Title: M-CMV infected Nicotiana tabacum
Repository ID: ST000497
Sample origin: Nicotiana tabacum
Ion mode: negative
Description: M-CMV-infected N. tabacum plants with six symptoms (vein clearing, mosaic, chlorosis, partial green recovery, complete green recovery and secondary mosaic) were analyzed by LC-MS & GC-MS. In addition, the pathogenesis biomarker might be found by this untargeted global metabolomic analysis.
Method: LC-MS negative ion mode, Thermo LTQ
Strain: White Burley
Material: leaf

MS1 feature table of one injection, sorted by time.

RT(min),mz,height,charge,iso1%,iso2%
5.26,380.4,9.3e2,-,-,-
5.26,202.2,7.9e2,-,-,-
5.26,959.4,6.2e2,-,-,-
5.27,677.1,2.4e3,1,38,-
5.27,529.4,2.0e3,1,36,-
5.27,886.4,1.4e3,-,-,-
5.27,849.5,1.1e3,-,-,-
5.27,224.2,7.6e2,-,-,-
5.27,676.1,1.2e3,-,-,-
5.27,835.7,1.2e3,-,-,-
5.27,208.2,1.2e3,-,-,-
5.27,210.2,1.1e3,-,-,-
5.27,408.9,1.0e3,-,-,-
5.27,258.2,8.5e2,-,-,-
5.28,338.4,3.3e3,-,-,-
5.28,624.9,2.6e3,-,-,-
5.28,899.3,2.0e3,-,-,-
5.28,96.0,1.4e3,-,-,-
5.28,691.4,1.4e3,-,-,-
5.28,781.6,1.1e3,-,-,-
5.28,370.5,1.0e3,-,-,-
5.28,957.8,9.4e2,-,-,-
5.28,538.4,9.3e2,-,-,-
5.28,587.5,8.9e2,-,-,-
5.28,583.4,8.4e2,-,-,-
5.29,290.2,1.1e3,-,-,-
5.29,773.4,8.1e2,-,-,-
5.29,246.1,6.4e2,-,-,-
5.30,233.3,5.9e3,1,22,-
5.30,668.9,2.7e3,-,-,-
5.30,628.9,2.2e3,-,-,-
5.30,306.5,1.2e3,-,-,-
5.30,585.5,1.1e3,-,-,-
5.30,463.6,8.6e2,-,-,-
5.30,365.4,5.0e3,-,-,-
5.30,349.1,4.8e3,-,-,-
5.30,597.8,3.8e3,-,-,-
5.30,399.4,3.6e3,-,-,-
5.30,381.2,3.3e3,-,-,-
5.30,356.2,2.5e3,-,-,-
5.30,586.7,2.2e3,-,-,-
5.30,111.0,2.0e3,-,-,-
5.30,599.3,1.7e3,-,-,-
5.30,742.6,1.2e3,-,-,-
5.30,464.4,1.1e3,-,-,-
5.30,653.7,8.3e2,-,-,-
5.31,671.2,5.5e3,1,60,-
5.31,657.1,5.1e3,1,30,-
5.31,401.1,5.0e3,1,36,-
5.31,899.9,4.5e3,-,-,-
5.31,805.4,4.1e3,-,-,-
5.31,704.9,3.9e3,1,49,-
5.31,358.3,3.6e3,-,-,-
5.31,698.0,3.3e3,-,-,-
5.31,682.2,3.2e3,-,-,-
5.31,673.4,2.7e3,-,-,-
5.31,573.4,1.8e3,-,-,-
5.31,695.0,1.6e3,1,58,-
5.31,416.5,1.6e3,-,-,-
5.31,952.8,1.0e3,-,-,-
5.31,724.5,9.9e2,-,-,-
5.31,453.4,9.3e2,-,-,-
5.31,654.4,8.6e2,-,-,-
5.32,225.2,5.0e3,-,-,-
5.32,282.5,2.1e3,-,-,-
5.32,953.8,1.4e3,-,-,-
5.32,420.6,8.7e2,-,-,-
5.32,465.5,8.4e2,-,-,-
5.32,240.1,6.6e2,-,-,-
5.33,243.2,5.7e3,-,-,-
5.33,238.5,3.8e3,-,-,-
5.33,439.5,2.2e3,-,-,-
5.33,584.2,2.0e3,-,-,-
5.33,628.4,1.3e3,-,-,-
5.33,261.3,1.1e3,-,-,-
5.33,769.4,9.3e2,-,-,-
5.33,792.8,9.1e2,-,-,-
5.33,483.7,8.2e2,-,-,-
5.33,259.1,5.2e3,-,-,-
5.33,258.5,3.9e3,-,-,-
5.33,806.3,3.8e3,-,-,-
5.33,860.6,3.1e3,-,-,-
5.33,898.4,2.6e3,-,-,-
5.33,651.6,2.2e3,-,-,-
5.33,544.6,1.6e3,-,-,-
5.33,272.6,1.6e3,-,-,-
5.33,641.5,1.5e3,-,-,-
5.33,419.3,1.4e3,-,-,-
5.33,411.2,1.3e3,-,-,-
5.33,877.6,1.1e3,-,-,-
5.33,535.5,9.4e2,-,-,-
5.33,470.6,8.0e2,-,-,-
5.34,847.2,5.9e3,-,-,-
5.34,872.9,4.3e3,-,-,-
5.34,750.8,4.2e3,-,-,-
5.34,175.1,2.6e3,-,-,-
5.34,305.3,2.6e3,-,-,-
5.34,598.2,2.5e3,-,-,-
5.34,440.7,1.9e3,-,-,-
5.34,273.3,1.9e3,-,-,-
